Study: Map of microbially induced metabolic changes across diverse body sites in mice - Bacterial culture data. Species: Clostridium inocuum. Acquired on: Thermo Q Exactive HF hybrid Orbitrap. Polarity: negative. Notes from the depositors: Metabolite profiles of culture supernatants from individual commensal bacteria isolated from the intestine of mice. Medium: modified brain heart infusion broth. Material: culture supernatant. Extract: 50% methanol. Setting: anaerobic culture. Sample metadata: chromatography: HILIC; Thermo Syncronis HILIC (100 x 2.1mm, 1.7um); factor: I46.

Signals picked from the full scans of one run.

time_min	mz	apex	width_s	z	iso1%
0.06	100.914	1.4e4	6	-	-
0.06	100.926	1.1e4	3	-	-
0.10	100.926	1.4e4	4	-	-
0.12	83.025	5.3e4	8	-	-
0.12	100.926	1.6e4	4	-	-
0.16	100.926	1.5e4	3	-	-
0.21	100.926	1.7e4	7	-	-
0.27	115.897	1.5e4	26	-	-
0.27	100.926	1.4e4	4	-	-
0.30	100.926	1.4e4	6	-	-
0.30	100.953	1.1e4	5	-	-
0.40	100.926	1.5e4	6	-	-
0.44	100.952	2.0e4	9	-	-
0.44	115.943	1.7e4	9	-	-
0.48	100.926	1.6e4	7	-	-
0.49	239.058	5.3e4	2	-	-
0.50	260.058	4.3e4	2	-	-
0.50	239.128	3.9e4	2	-	-
0.52	297.732	4.4e4	27	1	14
0.52	295.735	3.4e4	30	1	15
0.52	355.156	1.3e4	3	-	-
0.54	215.001	3.7e4	3	-	-
0.54	169.833	2.9e4	3	-	-
0.54	169.834	1.3e4	3	-	-
0.55	223.027	1.1e5	3	-	-
0.55	228.123	1.0e5	2	-	-
0.55	228.159	7.5e4	2	-	-
0.55	132.867	5.2e4	12	-	-
0.55	100.952	3.9e4	4	-	-
0.55	180.066	3.6e4	3	1	10
0.55	167.836	3.4e4	3	-	-
0.55	134.864	3.1e4	5	-	-
0.55	115.943	3.0e4	4	-	-
0.55	293.174	2.9e4	3	-	-
0.55	137.024	1.9e4	5	-	-
0.55	144.955	1.7e4	6	-	-
0.55	129.055	1.7e4	8	-	-
0.55	327.216	1.6e4	2	-	-
0.55	194.045	1.6e4	3	-	-
0.55	244.003	1.5e4	5	-	-
0.55	329.232	1.5e4	2	-	-
0.55	224.027	1.3e4	3	-	-
0.55	299.025	1.3e4	2	-	-
0.55	136.862	1.2e4	13	-	-
0.57	200.092	9.1e4	2	-	-
0.57	235.925	7.4e4	4	-	-
0.57	90.933	7.1e4	3	-	-
0.57	131.071	6.6e4	3	-	-
0.57	194.923	6.2e4	3	-	-
0.57	201.957	6.0e4	4	-	-
0.57	148.918	5.8e4	3	-	-
0.57	330.103	5.2e4	4	-	-
0.57	138.019	5.0e4	4	-	-
0.57	188.948	5.0e4	4	1	5
0.57	500.782	4.9e4	3	-	-
0.57	243.967	4.8e4	3	-	-
0.57	84.009	4.1e4	3	-	-
0.57	164.071	2.7e4	5	-	-
0.57	184.934	2.5e4	5	-	-
0.57	260.915	2.4e4	2	-	-
0.57	212.936	2.1e4	5	-	-
0.57	128.928	1.9e4	5	-	-
0.57	502.777	1.7e4	3	-	-
0.57	87.008	1.7e4	6	-	-
0.57	202.907	1.6e4	11	-	-
0.57	83.930	1.6e4	5	-	-
0.57	431.182	1.5e4	2	-	-
0.57	142.050	1.4e4	5	-	-
0.57	159.065	1.3e4	4	-	-
0.57	172.946	1.1e4	6	-	-
0.57	117.055	1.1e4	5	-	-
0.58	157.011	9.6e4	4	-	-
0.58	100.926	8.9e4	4	1	5
0.58	128.959	8.0e4	5	-	-
0.58	102.948	5.0e4	4	-	-
0.58	102.956	4.3e4	4	-	-
0.58	101.941	4.2e4	4	-	-
0.58	97.931	4.2e4	5	-	-
0.58	133.014	4.0e4	4	-	-
0.58	145.931	3.3e4	4	-	-
0.58	111.019	3.1e4	4	-	-
0.58	84.990	3.1e4	3	-	-
0.58	189.920	3.0e4	5	-	-
0.58	139.944	2.8e4	5	-	-
0.58	158.081	2.6e4	7	-	-
0.58	543.779	2.5e4	3	-	-
0.58	116.035	2.2e4	5	-	-
0.58	180.899	2.2e4	4	-	-
0.58	258.914	2.2e4	3	-	-
0.58	136.051	2.1e4	8	-	-
0.58	498.782	2.0e4	5	-	-
0.58	188.932	2.0e4	4	-	-
0.58	185.949	1.9e4	3	-	-
0.58	117.019	1.8e4	6	-	-
0.58	270.941	1.7e4	5	-	-
0.58	101.924	1.7e4	5	-	-
0.58	136.894	1.5e4	3	-	-
0.58	299.918	1.4e4	5	-	-
0.58	144.942	1.3e4	4	-	-
0.58	104.953	1.3e4	5	-	-
0.58	180.972	1.3e4	5	-	-
0.58	144.066	1.2e4	11	-	-
0.58	136.909	1.1e4	5	-	-
0.58	256.936	1.1e4	5	-	-
0.58	225.896	1.1e4	4	-	-
0.59	244.849	5.4e4	5	-	-
0.59	246.846	4.4e4	7	-	-
0.59	215.867	1.8e4	7	-	-
0.59	254.878	1.4e4	6	-	-
0.59	92.928	1.3e4	5	-	-
0.60	68.014	1.1e5	18	-	-
0.60	205.839	7.8e4	7	-	-
0.60	207.836	7.4e4	7	-	-
0.60	193.815	3.8e4	10	-	-
0.60	213.888	3.5e4	11	-	-
0.60	125.873	2.3e4	8	-	-
0.60	209.833	2.2e4	6	-	-
0.60	215.885	2.1e4	11	-	-
0.60	127.870	1.7e4	7	-	-
0.60	248.843	1.3e4	6	-	-
0.60	218.816	1.1e4	6	-	-
0.62	295.735	4.5e4	5	1	11
0.63	297.732	5.5e4	5	1	13
0.63	271.833	1.9e4	7	-	-
0.63	269.836	1.8e4	6	-	-
0.63	257.818	1.2e4	9	-	-
0.64	291.784	2.8e4	5	1	11
0.64	156.012	2.6e4	5	-	-
0.64	314.833	1.2e4	7	-	-
0.64	255.821	1.1e4	6	-	-
0.65	155.865	4.0e4	10	-	-
0.65	169.833	3.4e4	7	-	-
0.65	167.836	3.0e4	7	-	-
0.65	230.868	2.9e4	5	-	-
0.65	131.944	2.2e4	5	-	-
0.65	298.855	2.0e4	4	-	-
0.65	169.834	1.4e4	7	-	-
0.65	202.856	1.2e4	5	-	-
0.67	153.868	7.2e4	10	-	-
0.67	121.029	5.7e4	5	-	-
0.67	159.011	2.6e4	3	-	-
0.67	245.848	2.2e4	5	-	-
0.67	171.831	1.3e4	7	-	-
0.68	228.123	5.2e4	2	-	-
0.68	166.050	4.6e4	5	-	-
0.68	141.019	3.7e4	3	-	-
0.68	138.019	2.7e4	3	-	-
0.68	159.066	1.8e4	2	-	-
0.68	213.993	1.6e4	3	-	-
0.68	123.008	1.6e4	4	-	-
0.69	100.926	5.3e4	4	-	-
0.69	152.035	4.8e4	2	-	-
0.69	157.011	4.6e4	3	-	-
0.69	84.009	4.1e4	4	-	-
0.69	156.102	3.5e4	3	-	-
0.69	139.944	3.3e4	3	-	-
0.69	192.928	2.8e4	3	-	-
0.69	132.900	2.4e4	7	-	-
0.69	146.923	2.4e4	3	1	16
0.69	195.113	2.3e4	7	1	8
0.69	145.931	2.2e4	3	-	-
0.69	184.934	2.0e4	3	-	-
0.69	84.990	2.0e4	3	-	-
0.69	214.086	1.6e4	3	-	-
0.69	194.923	1.1e4	3	-	-
0.70	128.035	1.0e5	4	-	-
0.70	140.035	8.4e4	3	-	-
0.70	201.801	8.0e4	11	-	-
0.70	135.894	5.9e4	8	1	4
0.70	174.055	4.4e4	2	-	-
0.70	110.035	4.2e4	4	-	-
0.70	102.956	3.1e4	4	-	-
0.70	100.914	3.1e4	16	-	-
0.70	133.014	2.0e4	4	-	-
0.70	88.988	1.4e4	4	-	-
0.70	181.097	1.4e4	4	-	-
0.70	180.066	1.4e4	3	-	-
0.70	229.097	1.3e4	3	-	-
0.70	196.810	1.2e4	10	-	-
0.70	191.019	1.2e4	4	-	-
0.70	150.889	1.1e4	4	-	-
0.70	192.066	1.1e4	3	-	-
0.72	125.928	1.0e5	3	-	-
0.72	182.988	6.4e4	4	-	-
0.72	313.835	5.0e4	8	-	-
0.72	100.952	4.2e4	7	1	10
0.72	187.097	3.8e4	4	-	-
0.72	145.050	3.3e4	3	-	-
0.72	141.020	2.9e4	4	-	-
0.72	329.232	2.6e4	6	-	-
0.72	146.927	2.6e4	21	-	-
0.72	255.790	2.5e4	7	-	-
0.72	310.840	2.5e4	8	-	-
0.72	162.838	2.2e4	10	-	-
0.72	160.841	2.1e4	11	-	-
0.72	128.928	1.9e4	5	-	-
0.72	386.170	1.6e4	6	1	23
0.72	228.993	1.3e4	4	-	-
0.72	305.763	1.1e4	4	-	-
0.72	202.881	1.1e4	4	-	-
